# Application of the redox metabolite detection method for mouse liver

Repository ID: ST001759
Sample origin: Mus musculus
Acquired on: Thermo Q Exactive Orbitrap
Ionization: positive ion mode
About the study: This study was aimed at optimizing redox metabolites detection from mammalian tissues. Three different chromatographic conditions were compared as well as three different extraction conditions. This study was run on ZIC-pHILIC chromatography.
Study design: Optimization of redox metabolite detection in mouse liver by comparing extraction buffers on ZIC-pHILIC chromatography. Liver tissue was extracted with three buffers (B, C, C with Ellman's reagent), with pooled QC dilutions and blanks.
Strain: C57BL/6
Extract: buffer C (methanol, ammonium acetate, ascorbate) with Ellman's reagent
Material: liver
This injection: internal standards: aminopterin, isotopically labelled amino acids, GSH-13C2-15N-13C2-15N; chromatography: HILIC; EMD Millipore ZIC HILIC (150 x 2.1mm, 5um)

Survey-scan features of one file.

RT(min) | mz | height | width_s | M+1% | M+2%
4.64 | 169.170 | 4.3e4 | 92 | - | -
4.64 | 124.039 | 4.0e4 | 16 | - | -
4.64 | 186.149 | 3.7e4 | 10 | - | -
4.64 | 141.091 | 3.4e4 | 40 | - | -
4.64 | 150.103 | 3.2e4 | 13 | - | -
4.64 | 242.284 | 3.1e4 | 9 | - | -
4.66 | 171.076 | 2.3e5 | 25 | - | -
4.66 | 218.134 | 8.5e4 | 21 | - | -
4.66 | 408.971 | 6.3e4 | 25 | - | -
4.66 | 190.014 | 5.3e4 | 13 | - | -
4.66 | 145.986 | 4.3e4 | 70 | - | -
4.66 | 621.440 | 3.4e4 | 16 | - | -
4.69 | 427.139 | 1.6e5 | 28 | - | -
4.69 | 901.803 | 4.9e4 | 55 | - | -
4.69 | 408.368 | 4.5e4 | 92 | - | -
4.69 | 155.118 | 4.4e4 | 90 | - | -
4.69 | 158.986 | 4.3e4 | 67 | - | -
4.69 | 758.221 | 4.1e4 | 10 | - | -
4.69 | 214.253 | 4.0e4 | 100 | - | -
4.69 | 580.323 | 3.8e4 | 7 | - | -
4.69 | 113.071 | 3.7e4 | 13 | - | -
4.69 | 358.201 | 3.5e4 | 40 | - | -
4.69 | 452.394 | 3.3e4 | 28 | - | -
4.69 | 159.157 | 3.2e4 | 7 | - | -
4.69 | 285.200 | 2.8e4 | 9 | - | -
4.71 | 166.073 | 1.6e5 | 19 | - | -
4.71 | 344.206 | 1.1e5 | 30 | - | -
4.71 | 193.144 | 9.2e4 | 116 | - | -
4.71 | 336.310 | 6.7e4 | 262 | - | -
4.71 | 184.002 | 4.4e4 | 37 | - | -
4.71 | 112.051 | 3.7e4 | 16 | - | -
4.71 | 463.147 | 3.4e4 | 15 | - | -
4.71 | 319.284 | 3.2e4 | 15 | - | -
4.74 | 122.071 | 4.9e4 | 128 | - | -
4.74 | 138.055 | 4.0e4 | 70 | - | -
4.76 | 166.079 | 1.2e5 | 13 | - | -
4.76 | 109.101 | 3.3e4 | 24 | - | -
4.79 | 438.092 | 1.6e5 | 27 | - | -
4.79 | 419.111 | 1.1e5 | 25 | - | -
4.79 | 175.108 | 7.9e4 | 27 | - | -
4.79 | 440.090 | 5.4e4 | 24 | - | -
4.79 | 193.083 | 4.1e4 | 13 | - | -
4.79 | 332.999 | 3.8e4 | 61 | - | -
4.79 | 117.960 | 3.7e4 | 12 | - | -
4.79 | 153.091 | 3.4e4 | 16 | - | -
4.79 | 186.953 | 3.3e4 | 15 | - | -
4.81 | 308.117 | 1.3e5 | 34 | - | -
4.81 | 166.093 | 9.7e4 | 22 | - | -
4.81 | 187.108 | 7.8e4 | 39 | - | -
4.81 | 245.150 | 4.9e4 | 25 | - | -
4.81 | 125.107 | 3.6e4 | 30 | - | -
4.81 | 332.005 | 3.1e4 | 9 | - | -
4.81 | 357.283 | 2.9e4 | 15 | - | -
4.84 | 120.085 | 5.6e4 | 9 | - | -
4.84 | 280.105 | 3.6e4 | 12 | - | -
4.84 | 118.086 | 3.1e4 | 18 | - | -
4.84 | 370.432 | 3.0e4 | 18 | - | -
4.86 | 301.049 | 7.1e4 | 40 | - | -
4.86 | 305.303 | 3.7e4 | 21 | - | -
4.89 | 118.065 | 1.8e5 | 22 | - | -
4.89 | 107.049 | 6.4e4 | 15 | - | -
4.89 | 630.048 | 3.9e4 | 25 | - | -
4.89 | 111.092 | 3.7e4 | 19 | - | -
4.89 | 225.196 | 3.4e4 | 13 | - | -
4.91 | 298.114 | 8.9e4 | 27 | - | -
4.91 | 245.077 | 6.3e4 | 16 | - | -
4.91 | 159.138 | 4.6e4 | 119 | - | -
4.91 | 144.081 | 3.8e4 | 9 | - | -
4.94 | 113.035 | 2.3e5 | 19 | - | -
4.94 | 149.060 | 2.2e5 | 24 | - | -
4.94 | 131.049 | 1.6e5 | 21 | - | -
4.94 | 255.145 | 9.8e4 | 39 | - | -
4.94 | 685.012 | 9.3e4 | 15 | - | -
4.94 | 120.085 | 8.2e4 | 16 | - | -
4.94 | 371.032 | 8.1e4 | 21 | - | -
4.94 | 167.083 | 7.8e4 | 19 | - | -
4.94 | 209.154 | 6.2e4 | 120 | - | -
4.94 | 146.118 | 5.5e4 | 25 | - | -
4.94 | 128.101 | 5.3e4 | 13 | - | -
4.94 | 91.054 | 5.2e4 | 24 | - | -
4.94 | 121.078 | 5.1e4 | 19 | - | -
4.94 | 95.060 | 4.8e4 | 21 | - | -
4.94 | 107.070 | 4.4e4 | 69 | - | -
4.94 | 206.067 | 3.9e4 | 88 | - | -
4.94 | 275.258 | 3.4e4 | 34 | - | -
4.94 | 141.102 | 3.0e4 | 15 | - | -
4.96 | 190.086 | 1.1e5 | 22 | - | -
4.96 | 241.154 | 1.0e5 | 36 | - | -
4.96 | 166.095 | 1.0e5 | 12 | - | -
4.96 | 175.111 | 7.3e4 | 15 | - | -
4.96 | 318.191 | 4.6e4 | 21 | - | -
4.96 | 233.915 | 4.1e4 | 76 | - | -
4.96 | 556.441 | 4.0e4 | 61 | - | -
4.96 | 269.124 | 3.7e4 | 16 | - | -
4.96 | 533.387 | 3.3e4 | 10 | - | -
4.96 | 284.331 | 3.2e4 | 66 | - | -
4.96 | 153.066 | 2.9e4 | 13 | - | -
4.99 | 173.067 | 1.4e5 | 19 | - | -
4.99 | 448.290 | 1.3e5 | 187 | - | -
4.99 | 309.227 | 4.6e4 | 125 | - | -
4.99 | 149.014 | 4.6e4 | 27 | - | -
4.99 | 341.397 | 4.4e4 | 64 | - | -
4.99 | 810.753 | 4.4e4 | 25 | - | -
4.99 | 217.107 | 3.8e4 | 10 | - | -
4.99 | 404.236 | 3.4e4 | 37 | - | -
4.99 | 220.182 | 3.3e4 | 21 | - | -
5.01 | 437.345 | 9.5e4 | 190 | - | -
5.01 | 708.488 | 5.0e4 | 103 | - | -
5.01 | 152.082 | 4.4e4 | 13 | - | -
5.01 | 169.134 | 4.0e4 | 80 | - | -
5.01 | 712.644 | 3.8e4 | 33 | - | -
5.01 | 237.106 | 3.6e4 | 21 | - | -
5.01 | 143.107 | 3.2e4 | 13 | - | -
5.04 | 289.040 | 3.9e4 | 16 | - | -
5.04 | 250.188 | 3.5e4 | 28 | - | -
5.04 | 621.439 | 3.1e4 | 19 | - | -
5.06 | 229.154 | 1.7e5 | 24 | - | -
5.06 | 302.124 | 1.2e5 | 13 | - | -
5.06 | 573.492 | 9.1e4 | 106 | - | -
5.06 | 429.068 | 8.1e4 | 21 | - | -
5.06 | 330.059 | 5.4e4 | 18 | - | -
5.06 | 289.273 | 4.6e4 | 131 | - | -
5.06 | 211.180 | 3.6e4 | 19 | - | -
5.06 | 488.301 | 3.2e4 | 22 | - | -
5.09 | 253.117 | 2.4e5 | 24 | - | -
5.09 | 261.242 | 8.9e4 | 289 | - | -
5.09 | 408.272 | 7.5e4 | 109 | - | -
5.09 | 74.060 | 5.3e4 | 156 | - | -
5.09 | 298.346 | 5.3e4 | 126 | - | -
5.09 | 546.464 | 4.9e4 | 107 | - | -
5.09 | 270.315 | 3.6e4 | 21 | - | -
5.09 | 305.303 | 3.3e4 | 12 | - | -
5.09 | 186.149 | 3.2e4 | 27 | - | -
5.11 | 339.264 | 8.8e4 | 101 | - | -
5.11 | 144.138 | 5.9e4 | 109 | - | -
5.11 | 120.066 | 5.3e4 | 40 | - | -
5.11 | 223.034 | 4.7e4 | 19 | - | -
5.11 | 128.082 | 4.1e4 | 76 | - | -
5.11 | 231.098 | 3.7e4 | 19 | - | -
5.11 | 121.966 | 3.3e4 | 18 | - | -
5.14 | 130.086 | 1.8e5 | 40 | - | -
5.14 | 429.132 | 9.6e4 | 27 | - | -
5.14 | 139.098 | 7.9e4 | 22 | - | -
5.14 | 242.223 | 6.7e4 | 61 | - | -
5.14 | 246.134 | 4.2e4 | 28 | - | -
5.14 | 580.323 | 4.2e4 | 16 | - | -
5.14 | 475.953 | 4.1e4 | 12 | - | -
5.14 | 203.184 | 4.0e4 | 30 | - | -
5.14 | 332.005 | 3.9e4 | 22 | - | -
5.14 | 253.180 | 3.8e4 | 51 | - | -
5.14 | 928.831 | 3.5e4 | 51 | - | -
5.14 | 858.895 | 3.3e4 | 33 | - | -
5.14 | 150.103 | 3.1e4 | 27 | - | -
5.16 | 148.060 | 2.5e5 | 48 | - | -
5.16 | 284.197 | 2.2e5 | 101 | 18 | -
5.16 | 201.052 | 1.7e5 | 22 | - | -
5.16 | 130.123 | 1.0e5 | 15 | - | -
5.16 | 173.165 | 5.8e4 | 107 | - | -
5.16 | 177.055 | 4.3e4 | 43 | - | -
5.16 | 362.211 | 4.2e4 | 106 | - | -
5.16 | 246.110 | 4.1e4 | 16 | - | -
5.16 | 601.523 | 3.8e4 | 15 | - | -
5.16 | 764.521 | 3.6e4 | 30 | - | -
5.16 | 236.113 | 3.5e4 | 24 | - | -
5.16 | 142.098 | 3.3e4 | 19 | - | -
5.16 | 449.294 | 2.9e4 | 12 | - | -
5.19 | 545.461 | 2.2e5 | 110 | - | -
5.19 | 201.087 | 2.1e5 | 37 | - | -
5.19 | 255.091 | 1.9e5 | 24 | - | -
5.19 | 417.040 | 9.0e4 | 96 | - | -
5.19 | 240.109 | 4.8e4 | 24 | - | -
5.19 | 119.035 | 4.6e4 | 19 | - | -
5.19 | 354.285 | 4.6e4 | 74 | - | -
5.19 | 127.016 | 4.4e4 | 12 | - | -
5.19 | 360.201 | 4.4e4 | 28 | - | -
5.19 | 364.136 | 4.2e4 | 55 | - | -
5.19 | 235.913 | 3.9e4 | 54 | - | -
5.19 | 280.162 | 3.5e4 | 24 | - | -
5.19 | 665.466 | 3.3e4 | 12 | - | -
5.21 | 932.859 | 5.0e4 | 83 | - | -
5.21 | 183.101 | 4.4e4 | 22 | - | -
5.21 | 200.165 | 4.3e4 | 94 | - | -
5.21 | 149.082 | 4.0e4 | 24 | - | -
5.21 | 186.185 | 3.8e4 | 72 | - | -
5.21 | 208.191 | 3.7e4 | 55 | - | -
5.21 | 200.092 | 3.6e4 | 30 | - | -
5.21 | 115.075 | 3.6e4 | 10 | - | -
5.21 | 288.253 | 3.5e4 | 16 | - | -
5.21 | 207.124 | 3.4e4 | 25 | - | -
5.21 | 357.283 | 3.2e4 | 15 | - | -
5.24 | 476.322 | 3.2e4 | 9 | - | -
5.24 | 287.221 | 2.9e4 | 15 | - | -
5.26 | 456.917 | 5.1e4 | 52 | - | -
5.26 | 137.089 | 4.4e4 | 15 | - | -
5.26 | 169.097 | 4.1e4 | 18 | - | -
5.26 | 74.098 | 3.9e4 | 39 | - | -
5.26 | 168.138 | 2.9e4 | 10 | - | -
5.29 | 137.040 | 1.4e5 | 19 | - | -
5.31 | 112.051 | 7.8e4 | 19 | - | -
5.31 | 431.384 | 7.3e4 | 91 | - | -
